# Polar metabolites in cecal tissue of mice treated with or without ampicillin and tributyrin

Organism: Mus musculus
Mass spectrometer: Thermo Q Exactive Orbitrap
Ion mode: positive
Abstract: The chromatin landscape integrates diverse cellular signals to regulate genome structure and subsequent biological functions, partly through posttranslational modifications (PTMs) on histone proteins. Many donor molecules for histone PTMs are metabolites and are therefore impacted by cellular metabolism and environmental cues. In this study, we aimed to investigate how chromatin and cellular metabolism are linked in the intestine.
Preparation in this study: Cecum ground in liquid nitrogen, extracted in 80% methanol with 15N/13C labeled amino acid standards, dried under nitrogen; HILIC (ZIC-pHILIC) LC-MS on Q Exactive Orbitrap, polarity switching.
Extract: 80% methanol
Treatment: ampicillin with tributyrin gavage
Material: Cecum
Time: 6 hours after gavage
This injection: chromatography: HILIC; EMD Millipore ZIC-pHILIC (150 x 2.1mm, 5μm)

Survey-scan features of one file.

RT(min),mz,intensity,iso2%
13.58,146.092,9.3e6,3
13.58,118.086,4.4e6,-
13.58,88.076,2.0e6,-
13.58,189.123,1.6e6,-
13.62,247.058,1.0e6,-
13.71,174.076,1.4e6,-
13.74,156.077,7.5e7,-
13.74,165.088,6.3e6,-
13.74,110.071,4.4e6,-
13.74,110.027,3.6e6,-
13.74,349.118,3.3e6,5
13.74,157.074,8.2e5,-
13.77,304.150,8.6e5,-
13.77,282.118,8.5e5,-
13.77,204.087,8.1e5,-
13.87,322.107,9.3e5,-
13.90,104.070,2.3e7,-
13.90,86.060,3.7e6,-
13.90,252.108,2.5e6,-
13.90,234.097,1.3e6,-
13.90,266.123,1.1e6,-
13.93,87.044,3.8e6,-
13.93,206.152,1.2e6,-
14.00,225.123,3.0e6,-
14.06,72.983,1.1e6,-
14.09,126.022,1.2e8,4
14.09,167.048,3.6e6,-
14.09,143.049,2.2e6,-
14.09,108.011,1.1e6,-
14.10,501.067,7.7e5,17
14.12,147.076,3.3e8,1
14.12,130.050,9.4e7,1
14.12,84.044,1.2e7,-
14.12,101.071,5.3e6,-
14.12,251.037,4.3e6,-
14.12,176.092,3.0e6,-
14.12,148.073,2.3e6,-
14.12,127.021,8.9e5,-
14.15,171.076,3.4e6,-
14.15,290.135,1.8e6,-
14.35,62.060,7.2e6,-
14.35,118.061,7.1e6,-
14.35,132.077,2.2e6,-
14.38,170.058,8.8e5,-
14.44,76.039,6.5e6,-
14.47,133.061,1.5e7,1
14.47,266.123,1.0e7,2
14.47,87.055,1.4e6,-
14.47,155.043,9.4e5,-
14.51,228.098,8.2e5,-
14.54,246.156,8.6e5,-
14.66,332.562,3.2e6,-
14.66,144.618,1.0e6,-
14.66,198.053,8.4e5,-
14.69,216.063,1.3e7,1
14.69,60.045,1.5e6,-
14.69,88.039,1.2e6,-
14.70,664.117,1.6e7,23
14.72,106.050,1.7e7,1
14.75,295.114,5.2e6,2
14.75,123.055,4.9e6,-
14.75,277.103,9.2e5,-
14.76,559.159,1.3e6,4
14.76,605.288,9.8e5,-
14.79,176.103,5.8e7,1
14.79,159.076,1.6e7,-
14.79,348.070,1.1e7,2
14.79,768.122,1.0e6,9
14.82,113.071,1.1e6,-
14.82,455.116,8.7e5,7
14.85,439.143,1.0e6,5
14.88,399.145,3.1e6,5
14.97,330.073,1.0e6,-
14.97,219.098,7.7e5,-
14.98,519.180,8.0e5,8
15.01,308.091,5.2e7,4
15.01,266.160,4.8e6,2
15.01,346.047,7.7e5,11
15.01,615.176,1.0e6,10
15.04,144.048,7.9e5,-
15.08,491.158,9.5e5,3
15.13,58.065,1.3e6,-
15.16,184.073,2.3e8,1
15.16,367.139,4.1e6,-
15.16,185.071,8.1e5,-
15.20,288.075,1.1e6,-
15.23,262.051,1.5e6,-
15.23,72.984,1.1e6,-
15.26,151.626,1.3e8,-
15.26,302.244,1.3e6,-
15.26,206.055,8.5e5,-
15.29,148.060,1.9e8,1
15.29,130.050,2.5e7,1
15.29,152.124,1.3e6,-
15.29,154.074,1.1e6,-
15.29,171.076,7.9e5,-
15.32,84.044,1.0e7,-
15.32,102.055,9.6e6,-
15.32,149.058,8.4e5,-
15.42,260.197,2.8e6,-
15.45,132.113,1.1e6,-
15.45,652.230,3.9e6,7
15.54,144.618,1.6e6,-
15.54,144.066,8.2e5,-
15.57,162.076,8.1e6,-
15.57,310.113,2.1e6,3
15.57,522.203,7.2e6,5
15.60,245.113,2.1e6,-
15.60,527.159,1.0e7,5
15.60,543.132,5.1e6,8
15.60,638.214,2.8e6,7
15.63,134.045,1.6e7,1
15.63,88.039,2.7e6,-
15.63,116.034,1.0e6,-
15.63,489.115,3.8e6,3
15.66,147.076,9.4e5,-
15.76,689.211,1.4e6,7
15.78,276.119,2.9e6,-
15.85,173.021,2.5e6,-
15.88,205.082,2.2e6,-
15.88,231.098,9.1e5,-
15.98,233.150,2.3e6,-
16.01,203.150,3.8e6,-
16.01,428.037,1.7e6,3
16.04,191.066,1.1e6,-
16.11,639.073,1.2e6,5
16.14,423.079,3.2e6,2
16.14,634.115,1.3e6,4
16.17,212.043,3.8e7,1
16.17,132.077,7.8e6,-
16.17,90.055,9.0e5,-
16.17,608.089,1.3e6,6
16.20,179.128,2.3e6,-
16.20,296.098,1.8e6,-
16.20,357.250,1.7e6,-
16.20,278.087,7.9e5,-
16.26,353.062,9.2e5,-
16.29,175.144,4.3e6,-
16.29,192.032,1.5e6,4
16.32,114.066,1.2e7,-
16.32,142.026,4.9e6,-
16.36,337.172,7.7e5,-
16.39,689.212,2.2e6,8
16.39,705.185,8.3e5,13
16.42,242.642,2.0e6,-
16.49,250.051,8.0e5,8
16.55,161.128,3.6e6,-
16.68,296.098,8.2e5,-
16.78,570.805,9.0e5,-
16.78,570.554,8.0e5,-
16.81,308.091,2.1e6,4
16.81,239.139,8.6e5,-
16.87,522.203,2.1e6,6
16.90,189.160,6.5e6,-
16.90,684.256,2.1e7,8
16.90,487.166,1.9e6,5
16.93,205.118,1.0e6,-
16.93,689.210,6.2e6,8
16.93,505.176,3.3e6,6
16.93,705.185,2.8e6,12
16.96,171.113,1.8e6,-
17.02,708.358,1.1e6,-
17.08,212.095,1.4e7,4
17.08,86.060,8.7e5,-
17.11,508.003,6.1e6,3
17.39,188.116,1.6e6,-
17.62,246.181,5.9e6,1
17.72,309.166,1.2e6,-
17.75,277.103,1.4e6,1
17.85,263.088,1.0e6,-
18.14,60.056,2.9e7,-
18.17,161.128,6.2e6,-
18.17,84.911,1.3e6,-
18.17,471.219,8.6e6,4
18.17,635.141,1.1e6,10
18.24,613.159,1.6e7,10
18.24,651.115,4.0e6,17
18.27,509.174,3.3e6,7
18.29,307.083,3.6e6,-
18.35,250.051,4.7e6,8
18.58,133.097,7.7e5,-
18.65,176.875,5.2e6,-
18.71,94.930,1.1e7,-
18.71,96.928,1.8e6,-
18.71,178.873,1.1e6,-
18.74,122.924,1.1e6,-
18.84,160.901,3.7e6,14
18.90,78.956,3.9e6,-
18.94,144.927,6.5e6,7
18.97,184.920,8.9e5,-
19.10,62.982,5.5e6,-
19.13,128.953,2.2e7,1
19.13,90.977,6.4e6,-
19.13,64.016,5.0e6,-
19.13,168.946,2.9e6,-
19.13,198.957,1.5e6,-
19.13,234.918,1.3e6,-
19.13,196.941,1.1e6,-
19.13,236.933,9.0e5,-
19.13,158.964,8.6e5,-
19.26,147.113,7.3e6,1
19.26,130.086,1.8e6,-
19.26,234.077,9.6e5,-
19.54,175.119,4.1e7,-
19.58,185.127,3.7e6,-
19.71,212.095,3.9e6,-
22.67,188.176,3.4e6,-
25.77,79.021,3.0e6,-
26.04,144.048,1.9e6,-
26.43,74.096,1.3e6,-
26.53,100.112,2.6e6,-
26.53,88.112,1.3e6,-
26.53,102.128,9.6e5,-
26.93,276.196,1.3e6,-
26.99,172.133,7.7e5,-
27.03,338.342,8.0e5,2
